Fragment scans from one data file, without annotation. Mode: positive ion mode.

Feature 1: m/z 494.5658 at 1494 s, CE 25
{"mzs": [494.566,439.203,383.140,184.073,104.106], "intensities": [100.0,3.6,2.3,2.9,0.7]}

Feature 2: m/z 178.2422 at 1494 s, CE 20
{"mzs": [161.132,161.082,155.975,137.964,137.082,136.087,127.980,121.101,114.971,113.964,110.071,109.969,109.101,107.085,95.086,95.060,81.070], "intensities": [5.1,4.5,8.3,5.5,100.0,5.4,9.1,5.4,5.8,3.7,4.1,5.0,3.6,3.3,7.6,12.8,5.8]}

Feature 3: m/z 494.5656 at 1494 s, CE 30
{"mzs": [494.566,439.204,383.140,327.078,184.073], "intensities": [100.0,3.8,4.5,2.2,2.4]}

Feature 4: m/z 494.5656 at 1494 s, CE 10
{"mzs": [494.566,494.392,494.320], "intensities": [100.0,1.4,0.8]}

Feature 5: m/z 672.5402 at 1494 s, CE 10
{"mzs": [672.539,656.517,655.513,530.376,529.373,459.279,403.232], "intensities": [100.0,1.9,10.8,1.0,9.0,0.9,0.7]}

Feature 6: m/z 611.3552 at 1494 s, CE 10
{"mzs": [611.355,485.347,359.206], "intensities": [100.0,12.0,1.7]}

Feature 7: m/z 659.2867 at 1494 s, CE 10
{"mzs": [659.287,460.282,459.279,227.199,133.084], "intensities": [100.0,0.6,3.3,0.8,0.7]}

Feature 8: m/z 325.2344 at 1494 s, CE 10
{"mzs": [325.235,284.295,269.172,253.177,182.123,181.120], "intensities": [100.0,4.6,2.7,1.4,1.0,24.1]}

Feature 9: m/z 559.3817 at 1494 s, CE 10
{"mzs": [559.468,559.382,558.389], "intensities": [3.2,100.0,1.6]}

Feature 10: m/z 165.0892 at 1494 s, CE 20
{"mzs": [165.089,147.117,138.077,137.096,136.062,125.000,124.087,123.066,122.072,120.081,119.085,115.964,113.964,111.067,109.101,98.984,98.071,95.086,86.096,81.070,69.045,67.054], "intensities": [100.0,1.2,2.9,8.3,2.6,26.4,2.7,3.7,2.4,4.8,1.8,4.7,2.7,1.9,4.1,2.5,4.7,1.7,3.8,1.6,1.3,1.3]}

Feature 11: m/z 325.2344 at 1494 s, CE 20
{"mzs": [325.235,284.295,182.123,181.120], "intensities": [26.6,3.4,4.4,100.0]}

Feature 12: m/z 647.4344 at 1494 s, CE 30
{"mzs": [647.434,305.247,264.268,261.221,184.073,133.086,89.060,86.096], "intensities": [100.0,0.7,0.6,0.6,9.8,1.1,1.6,0.6]}

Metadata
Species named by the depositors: Homo sapiens
Study: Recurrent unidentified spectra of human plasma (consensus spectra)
